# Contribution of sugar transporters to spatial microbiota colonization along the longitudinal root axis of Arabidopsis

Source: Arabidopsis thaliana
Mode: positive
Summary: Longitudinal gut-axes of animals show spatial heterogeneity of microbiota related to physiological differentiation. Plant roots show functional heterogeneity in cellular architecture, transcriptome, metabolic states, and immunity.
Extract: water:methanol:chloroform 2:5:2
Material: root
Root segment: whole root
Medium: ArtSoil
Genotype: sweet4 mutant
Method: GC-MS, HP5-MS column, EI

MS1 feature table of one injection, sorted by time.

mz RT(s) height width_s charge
222.1 966 4.0e3 3 -
317.1 966 3.6e3 4 -
246.1 966 3.2e3 3 -
81.0 966 2.7e3 4 -
61.0 966 2.4e3 13 -
242.1 966 2.4e3 2 -
83.0 966 2.2e3 12 -
223.0 966 2.2e3 4 -
151.0 966 2.1e3 8 -
199.0 966 2.4e3 6 -
153.0 966 2.1e3 3 -
289.1 968 3.2e3 2 1
288.1 969 2.9e3 2 -
304.1 973 2.0e3 1 -
206.1 974 7.8e3 3 -
175.0 974 2.8e3 2 -
331.1 974 2.5e3 3 -
383.1 974 2.1e3 2 1
113.0 974 2.1e3 3 -
441.2 974 1.2e4 2 1
456.2 974 1.1e4 2 1
143.0 974 8.8e3 2 1
215.1 974 3.8e3 2 -
150.0 974 3.1e3 4 -
392.2 974 2.5e3 2 -
163.0 974 2.3e3 2 -
229.0 974 2.1e3 2 -
201.0 974 2.0e3 2 -
277.1 974 2.0e3 2 -
393.2 974 1.5e4 2 -
434.2 974 1.4e4 2 1
293.1 974 1.2e4 2 1
189.0 974 9.6e3 2 -
292.1 974 7.2e3 2 -
243.1 974 7.0e3 2 -
343.1 974 7.0e3 2 1
394.2 974 7.0e3 2 -
190.1 974 6.8e3 2 -
177.0 974 6.4e3 2 1
161.1 974 5.8e3 2 -
203.0 974 5.0e3 2 -
419.2 974 5.0e3 2 1
231.1 974 4.6e3 3 -
157.0 974 4.4e3 2 -
382.2 974 4.3e3 2 -
395.1 974 3.7e3 2 1
317.2 974 3.5e3 2 -
81.0 974 3.0e3 2 -
345.1 974 2.9e3 2 1
244.1 974 2.2e3 2 -
279.1 974 2.1e3 2 -
406.1 974 1.9e3 2 -
102.0 974 1.9e3 3 -
507.3 975 1.2e4 2 1
230.1 975 5.9e3 2 -
135.0 975 4.7e3 3 -
417.2 975 2.9e3 2 1
245.1 975 2.7e3 4 -
327.0 975 2.2e3 3 -
271.1 975 2.1e3 2 -
156.0 975 1.9e3 3 -
278.1 975 1.8e3 2 -
295.1 975 3.0e3 3 -
429.1 975 4.0e3 2 -
503.1 975 2.1e3 2 -
400.9 975 2.0e3 2 1
281.0 976 1.3e4 2 1
430.1 976 1.9e3 2 -
415.0 976 2.8e3 2 -
341.1 976 4.0e3 3 -
159.0 976 1.8e3 4 -
358.1 976 1.4e4 2 1
117.0 981 7.7e3 2 -
327.2 981 4.9e3 2 1
145.0 981 2.0e3 2 -
341.1 983 2.5e3 2 -
242.0 983 1.9e3 2 -
361.2 985 5.6e3 2 1
169.0 985 1.9e3 2 -
84.0 986 2.0e3 4 -
129.0 986 4.7e3 4 -
157.0 986 4.5e3 3 -
262.1 986 3.2e3 2 -
89.0 986 2.8e3 3 -
97.0 986 2.4e3 3 -
189.0 986 2.1e3 4 -
327.3 986 1.2e4 2 1
103.0 986 8.9e3 3 -
229.1 986 3.1e3 2 -
83.0 986 2.4e3 2 -
219.1 986 1.8e3 8 -
357.1 988 2.4e3 3 1
290.1 989 6.7e3 2 -
305.1 989 2.6e3 5 -
291.1 989 2.6e3 3 -
292.1 989 2.2e3 2 -
316.1 990 1.7e4 2 1
202.0 990 6.1e3 2 -
301.1 990 5.7e3 2 -
216.0 990 2.2e3 2 -
302.1 990 2.2e3 2 -
230.0 990 2.8e3 2 -
364.1 990 2.8e3 2 1
206.1 992 1.8e3 2 -
204.1 993 1.5e4 2 -
205.1 993 5.2e3 2 -
293.1 993 3.2e3 2 1
155.1 995 3.4e3 2 -
139.1 995 3.3e3 2 -
157.1 995 7.6e3 2 1
126.0 995 6.6e3 3 -
83.0 995 2.7e3 2 -
143.0 995 2.0e3 3 -
97.0 996 3.4e3 3 -
111.0 996 2.4e3 2 -
229.1 996 2.3e3 2 -
319.1 998 7.1e3 4 -
320.1 998 2.9e3 4 -
221.0 1001 5.2e3 2 1
295.0 1001 2.2e3 2 -
125.0 1001 1.9e3 2 -
139.1 1002 5.2e3 3 1
229.1 1002 3.4e3 3 -
83.0 1002 3.3e3 5 -
316.1 1002 1.8e3 2 1
126.0 1002 7.6e3 3 -
155.0 1002 4.9e3 2 -
97.0 1002 4.6e3 3 -
111.1 1002 3.4e3 3 -
157.1 1002 9.5e3 3 1
143.0 1002 2.3e3 3 -
231.1 1002 2.1e3 3 -
201.1 1002 2.0e3 2 -
125.0 1002 1.9e3 2 -
324.1 1003 2.2e3 3 -
218.1 1005 3.7e3 4 -
221.0 1007 2.4e3 3 -
361.2 1009 2.3e3 1 1
157.1 1011 9.5e3 2 1
229.1 1011 4.3e3 2 1
179.1 1011 2.2e3 2 -
81.1 1012 1.6e4 2 -
67.1 1012 1.5e4 2 -
262.2 1012 1.2e4 1 1
96.1 1012 9.9e3 2 -
145.0 1012 9.1e3 2 -
150.1 1012 8.3e3 2 -
82.1 1012 7.9e3 2 -
109.1 1012 7.4e3 2 -
135.1 1012 7.2e3 2 -
97.0 1012 6.9e3 2 -
83.1 1012 6.7e3 2 -
121.1 1012 6.6e3 2 -
110.1 1012 6.5e3 2 -
178.1 1012 6.5e3 2 -
136.1 1012 6.1e3 2 -
68.1 1012 6.0e3 2 -
220.2 1012 5.0e3 1 -
164.1 1012 4.2e3 2 -
155.1 1012 4.1e3 2 -
123.1 1012 4.0e3 2 -
124.1 1012 3.6e3 1 -
139.1 1012 3.6e3 2 -
137.0 1012 3.5e3 2 -
72.1 1012 3.1e3 2 -
409.1 1012 3.1e3 1 -
151.1 1012 2.9e3 2 -
138.1 1012 2.6e3 2 -
201.1 1012 2.5e3 2 -
99.0 1012 2.2e3 6 -
215.1 1012 1.9e3 2 -
111.1 1012 4.1e3 2 -
152.1 1012 1.9e3 2 -
125.0 1012 1.9e3 7 -
98.0 1013 3.2e3 6 -
264.2 1013 2.5e3 2 -
160.1 1014 3.7e3 2 -
118.0 1014 2.8e3 7 -
262.2 1014 6.1e3 2 -
178.1 1014 3.6e3 2 -
164.1 1014 3.2e3 2 -
146.1 1014 2.9e3 2 -
187.1 1014 2.2e3 3 -
129.0 1015 1.5e4 7 -
337.2 1015 1.1e4 2 1
135.1 1015 9.4e3 2 -
136.1 1015 5.4e3 2 -
106.0 1015 2.8e3 3 -
177.1 1015 2.2e3 2 -
120.0 1015 2.1e3 2 -
117.0 1015 1.6e4 6 -
67.1 1015 1.5e4 2 -
93.1 1015 1.3e4 2 -
108.1 1015 1.1e4 2 -
80.1 1015 9.2e3 2 -
121.1 1015 8.9e3 2 -
94.1 1015 7.8e3 2 -
122.1 1015 5.9e3 2 -
105.0 1015 5.5e3 3 -
173.1 1015 4.3e3 2 -
